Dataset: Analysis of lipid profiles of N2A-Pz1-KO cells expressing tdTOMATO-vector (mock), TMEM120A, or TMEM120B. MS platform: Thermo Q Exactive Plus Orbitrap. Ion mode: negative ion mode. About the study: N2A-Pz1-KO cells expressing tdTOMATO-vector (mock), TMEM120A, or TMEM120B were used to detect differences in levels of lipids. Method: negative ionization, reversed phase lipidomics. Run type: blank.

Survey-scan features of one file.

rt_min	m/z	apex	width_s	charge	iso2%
21.66	544.9655	2.6e4	14	-	-
21.66	378.9944	2.1e4	7	-	-
21.66	571.9903	2.1e4	24	-	-
21.67	382.1304	2.2e4	33	-	-
21.67	254.2207	1.9e4	21	-	-
21.68	491.0696	2.7e4	52	-	-
21.68	537.0159	2.3e4	15	-	-
21.68	212.9884	1.8e4	7	-	-
21.69	201.1496	2.3e4	32	-	-
21.69	369.3008	2.2e4	12	-	-
21.69	313.1914	2.1e4	9	-	-
21.69	464.8501	1.7e4	27	-	-
21.70	427.0472	4.7e4	82	-	-
21.70	289.0134	2.5e4	58	-	-
21.70	512.0606	2.2e4	21	-	-
21.71	420.2422	5.5e4	59	-	-
21.71	239.0955	5.2e4	10	-	-
21.71	428.2862	3.2e4	10	-	-
21.71	383.1426	2.7e4	31	-	-
21.71	209.0795	2.0e4	48	-	-
21.71	238.9688	1.9e4	5	-	-
21.71	227.0925	1.9e4	15	-	-
21.71	644.9596	3.3e4	62	-	-
21.72	266.9628	2.2e4	21	-	-
21.72	300.9732	1.8e4	7	-	-
21.73	503.2055	2.5e4	17	-	-
21.73	253.1446	2.4e4	46	-	-
21.73	296.9913	2.4e4	13	-	-
21.73	253.1057	2.1e4	18	-	-
21.73	309.2046	1.9e4	6	-	-
21.73	325.0165	1.8e4	19	-	-
21.74	475.1745	4.2e4	67	-	-
21.74	213.0381	3.1e4	51	-	-
21.74	341.2226	2.2e4	23	-	-
21.74	212.9472	1.8e4	10	-	-
21.75	453.0195	2.3e4	7	-	-
21.75	665.3547	1.9e4	6	-	-
21.75	387.0037	1.8e4	10	-	-
21.76	243.0361	2.2e4	23	-	-
21.76	595.5414	2.0e4	21	-	-
21.76	623.5733	1.9e4	11	-	-
21.76	651.0187	1.8e4	3	-	-
21.77	432.9897	2.4e4	5	-	-
21.77	788.9773	2.0e4	17	-	-
21.77	443.1993	1.7e4	15	-	-
21.77	341.2695	1.8e4	3	-	-
21.77	257.9473	1.8e4	4	-	-
21.77	422.2063	1.7e4	6	-	-
21.78	213.0144	2.4e4	7	-	-
21.78	475.0301	2.2e4	20	-	-
21.78	378.9944	1.8e4	5	-	-
21.78	285.2070	1.7e4	9	-	-
21.79	215.1651	2.3e4	15	-	-
21.79	348.1540	1.9e4	6	-	-
21.79	253.1058	1.9e4	13	-	-
21.79	434.8646	1.8e4	6	-	-
21.80	502.2452	2.0e4	4	-	-
21.81	621.9223	4.0e4	129	-	-
21.81	397.2444	2.5e4	40	-	-
21.81	263.9497	1.8e4	11	-	-
21.82	258.9840	3.7e4	48	-	-
21.82	430.9462	2.3e4	48	-	-
21.82	227.1289	2.1e4	31	-	-
21.83	257.1758	2.5e4	14	-	-
21.83	310.9720	2.3e4	12	-	-
21.83	482.2576	2.2e4	6	-	-
21.83	373.9914	2.0e4	6	-	-
21.83	285.9501	2.0e4	21	-	-
21.84	309.2045	2.2e4	9	-	-
21.84	304.9712	1.9e4	9	-	-
21.84	314.0601	2.3e4	10	-	-
21.84	473.2824	2.2e4	11	-	-
21.85	202.9398	3.3e4	20	-	-
21.85	673.9824	2.1e4	8	-	-
21.85	698.0266	1.8e4	5	-	-
21.85	210.0383	1.8e4	12	-	-
21.85	300.9731	1.7e4	10	-	-
21.86	239.0955	4.3e4	8	-	-
21.86	238.9880	2.4e4	17	-	-
21.86	328.9785	1.9e4	34	-	-
21.86	227.0925	1.8e4	11	-	-
21.86	466.8470	1.8e4	6	-	-
21.87	313.2383	2.5e4	23	-	-
21.87	235.9791	2.3e4	17	-	-
21.87	254.2206	2.0e4	4	-	-
21.87	267.1601	1.7e4	4	-	-
21.88	241.1809	2.5e4	41	-	-
21.88	512.9490	2.3e4	8	-	-
21.88	489.9872	1.9e4	3	-	-
21.88	316.0597	1.7e4	8	-	-
21.89	239.1289	6.2e4	12	-	-
21.89	233.0431	2.0e4	50	-	-
21.89	477.1974	1.8e4	6	-	-
21.89	708.8959	1.8e4	10	-	-
21.89	405.2232	1.8e4	9	-	-
21.90	318.9741	2.6e4	96	-	-
21.90	496.9726	2.2e4	18	-	-
21.90	213.0147	2.0e4	9	-	-
21.90	489.8978	1.9e4	11	-	-
21.90	410.9815	1.9e4	12	-	-
